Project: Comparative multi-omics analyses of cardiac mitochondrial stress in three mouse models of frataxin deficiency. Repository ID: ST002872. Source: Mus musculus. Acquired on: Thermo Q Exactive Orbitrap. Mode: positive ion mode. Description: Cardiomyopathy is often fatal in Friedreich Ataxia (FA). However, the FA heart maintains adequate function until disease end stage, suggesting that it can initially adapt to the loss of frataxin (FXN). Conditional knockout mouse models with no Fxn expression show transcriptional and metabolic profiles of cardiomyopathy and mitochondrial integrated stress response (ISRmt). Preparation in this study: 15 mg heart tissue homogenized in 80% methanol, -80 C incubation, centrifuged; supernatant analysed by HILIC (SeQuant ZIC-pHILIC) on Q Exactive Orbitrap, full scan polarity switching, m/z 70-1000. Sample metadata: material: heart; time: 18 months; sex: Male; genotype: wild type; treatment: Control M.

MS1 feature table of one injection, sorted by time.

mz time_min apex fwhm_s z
711.048 14.15 4.6e4 17 -
193.132 14.15 2.9e4 19 -
333.169 14.18 4.1e4 48 -
689.066 14.20 2.0e5 17 1
74.119 14.20 3.7e4 16 -
207.639 14.20 3.1e4 12 -
263.087 14.27 7.6e4 15 -
164.930 14.29 9.7e4 33 -
242.161 14.29 7.6e4 21 -
143.118 14.29 6.0e4 360 -
213.121 14.29 5.3e4 16 -
114.063 14.31 2.8e4 36 -
313.064 14.33 2.7e5 15 1
397.102 14.35 8.0e4 16 -
335.046 14.35 3.4e4 12 -
271.054 14.38 4.1e4 16 -
122.086 14.40 2.7e4 11 -
249.072 14.42 1.8e5 16 -
206.028 14.42 2.8e4 29 -
139.018 14.44 5.2e4 275 -
208.075 14.44 4.6e4 270 -
747.102 14.44 4.3e4 17 -
336.140 14.44 3.6e4 17 -
768.081 14.46 4.1e4 16 -
390.023 14.49 1.6e5 15 -
114.069 14.49 7.0e4 4 -
746.099 14.53 1.8e5 17 -
385.068 14.53 1.0e5 16 -
244.024 14.55 4.6e4 20 -
284.197 14.55 3.5e4 48 -
142.939 14.57 2.0e5 20 -
262.888 14.57 9.0e4 16 -
316.952 14.57 5.4e4 20 -
356.076 14.57 3.8e4 24 -
257.932 14.57 3.5e4 13 -
183.965 14.60 1.6e5 19 -
300.974 14.60 2.7e4 12 -
360.012 14.62 2.2e5 19 -
479.961 14.62 3.2e4 12 -
158.621 14.64 1.1e5 17 -
260.001 14.64 9.3e4 20 -
137.983 14.64 5.1e4 15 -
355.057 14.66 8.8e4 17 -
606.085 14.66 7.8e4 16 -
444.032 14.66 6.5e4 25 -
204.033 14.66 5.6e4 15 -
145.097 14.66 5.5e4 357 -
320.020 14.68 3.6e4 16 -
381.994 14.68 3.1e4 15 -
133.097 14.73 4.0e5 23 1
164.921 14.73 6.9e4 23 -
262.897 14.73 3.8e4 24 -
189.135 14.75 1.6e5 24 -
290.207 14.77 8.8e4 24 -
243.983 14.82 3.2e4 60 -
262.907 14.86 6.8e4 16 -
240.925 14.86 3.8e4 56 -
197.092 14.86 3.2e4 328 -
123.060 14.86 2.7e4 30 -
297.917 14.88 3.9e4 58 -
203.150 14.91 6.5e4 25 -
258.980 14.97 3.7e4 28 -
100.112 14.99 9.7e4 433 -
369.985 15.02 3.5e4 20 -
236.998 15.04 4.0e5 20 1
316.051 15.04 1.9e5 20 1
297.057 15.04 8.6e4 18 -
297.007 15.04 6.9e4 22 -
354.007 15.04 6.2e4 20 -
313.034 15.04 5.9e4 18 -
275.025 15.04 5.3e4 18 -
356.957 15.04 4.5e4 21 -
277.013 15.04 3.9e4 20 -
215.016 15.04 3.7e4 14 -
163.108 15.04 3.4e4 21 -
407.031 15.04 3.4e4 10 -
284.011 15.04 2.9e4 21 -
209.092 15.04 2.8e4 226 -
247.178 15.06 6.9e4 21 -
123.594 15.06 4.3e4 17 -
298.995 15.06 3.2e4 22 -
410.958 15.06 2.8e4 12 -
268.163 15.10 1.1e5 25 -
332.029 15.10 3.2e4 18 -
370.052 15.10 2.7e4 66 -
260.172 15.13 9.0e4 22 -
248.187 15.13 5.0e4 21 -
318.040 15.13 3.5e4 20 -
193.002 15.13 3.3e4 293 -
306.075 15.15 1.6e5 17 -
246.194 15.15 4.2e4 21 -
374.990 15.15 2.7e4 21 -
328.057 15.17 4.8e4 16 -
246.171 15.19 4.8e4 24 -
424.102 15.32 3.3e5 16 1
486.063 15.35 2.3e5 16 1
446.084 15.35 9.0e4 15 -
487.213 15.35 4.4e4 19 -
584.042 15.35 3.4e4 15 -
508.046 15.39 5.0e4 17 -
162.066 15.39 3.3e4 284 -
159.610 15.41 8.2e4 7 -
166.055 15.46 2.7e4 57 -
247.004 15.50 2.7e4 33 -
210.170 15.55 3.6e4 311 -
192.066 15.55 3.4e4 293 -
325.161 15.57 1.2e5 19 -
182.032 15.57 9.0e4 252 -
262.982 15.57 3.6e4 38 -
147.106 15.66 5.7e4 15 -
174.124 15.66 4.4e4 20 -
185.021 15.66 3.0e4 271 -
387.018 15.66 2.9e4 22 -
148.076 15.68 3.7e4 160 -
207.159 15.68 2.7e4 124 -
74.071 15.74 1.9e5 82 -
158.165 15.74 1.6e5 124 -
153.077 15.74 3.0e4 102 -
147.107 15.77 1.1e5 11 -
147.119 15.77 9.7e4 21 -
251.085 15.77 4.5e4 30 -
140.107 15.77 3.2e4 220 -
191.077 15.79 3.4e5 24 -
169.095 15.79 3.3e5 24 -
234.077 15.79 1.6e5 170 -
84.081 15.79 1.6e5 36 -
286.107 15.79 7.5e4 24 -
329.069 15.79 6.7e4 25 -
324.063 15.79 5.5e4 28 -
311.035 15.79 5.0e4 26 -
203.223 15.79 4.5e4 30 -
293.218 15.79 4.4e4 15 -
387.030 15.79 4.2e4 25 -
315.188 15.79 4.2e4 17 -
349.062 15.79 3.8e4 22 -
99.092 15.79 3.7e4 32 -
429.142 15.79 3.1e4 16 -
346.045 15.79 2.8e4 22 -
377.198 15.79 2.7e4 11 -
129.102 15.81 2.5e5 40 1
229.103 15.81 8.0e4 25 -
331.165 15.81 4.4e4 17 -
155.045 15.81 3.5e4 321 -
415.153 15.81 3.0e4 16 -
358.201 15.83 2.6e5 17 1
215.223 15.83 1.8e5 61 1
223.058 15.83 6.6e4 279 -
245.081 15.83 6.0e4 24 -
267.071 15.83 4.5e4 22 -
267.113 15.83 3.5e4 22 -
340.190 15.83 3.1e4 16 -
291.113 15.85 1.2e5 25 -
327.080 15.85 1.1e5 25 -
598.069 15.85 7.2e4 17 -
413.164 15.85 6.6e4 17 -
249.103 15.85 5.8e4 28 -
176.071 15.85 4.9e4 329 -
365.036 15.85 3.7e4 24 -
101.107 15.85 3.4e4 211 -
147.108 15.88 1.0e5 11 -
231.092 15.88 3.0e4 19 -
289.053 15.90 1.0e5 25 -
313.095 15.90 3.2e4 25 -
267.063 15.90 3.1e4 21 -
385.029 15.90 3.1e4 24 -
307.161 15.90 2.8e4 21 -
483.006 15.90 2.8e4 25 -
167.118 15.94 3.8e4 339 -
128.071 15.99 1.8e5 364 -
102.091 16.01 9.6e4 376 -
131.162 16.03 7.7e4 380 -
237.170 16.03 3.3e4 321 -
177.066 16.07 6.6e4 342 -
191.082 16.07 4.1e4 357 -
153.077 16.07 3.3e4 37 -
168.102 16.07 3.1e4 237 -
176.082 16.10 3.1e4 292 -
297.917 16.10 2.8e4 93 -
166.052 16.18 5.1e4 119 -
123.060 16.18 2.7e4 34 -
114.111 16.21 3.9e4 285 -
118.050 16.25 2.7e4 228 -
206.078 16.27 3.4e5 280 -
241.050 16.27 2.7e5 269 -
158.093 16.27 2.0e5 25 -
175.127 16.27 1.2e5 28 -
386.207 16.27 6.7e4 22 -
319.119 16.27 5.8e4 22 -
180.045 16.27 5.5e4 223 -
180.066 16.27 5.4e4 361 -
183.062 16.27 5.0e4 248 -
165.102 16.27 3.8e4 326 -
352.069 16.27 3.4e4 22 -
143.040 16.27 3.3e4 149 -
235.154 16.27 2.8e4 239 -
219.083 16.29 2.0e5 25 -
127.098 16.29 1.9e5 25 -
217.107 16.29 4.1e4 327 -
295.069 16.29 3.8e4 22 -
170.081 16.29 3.7e4 311 -
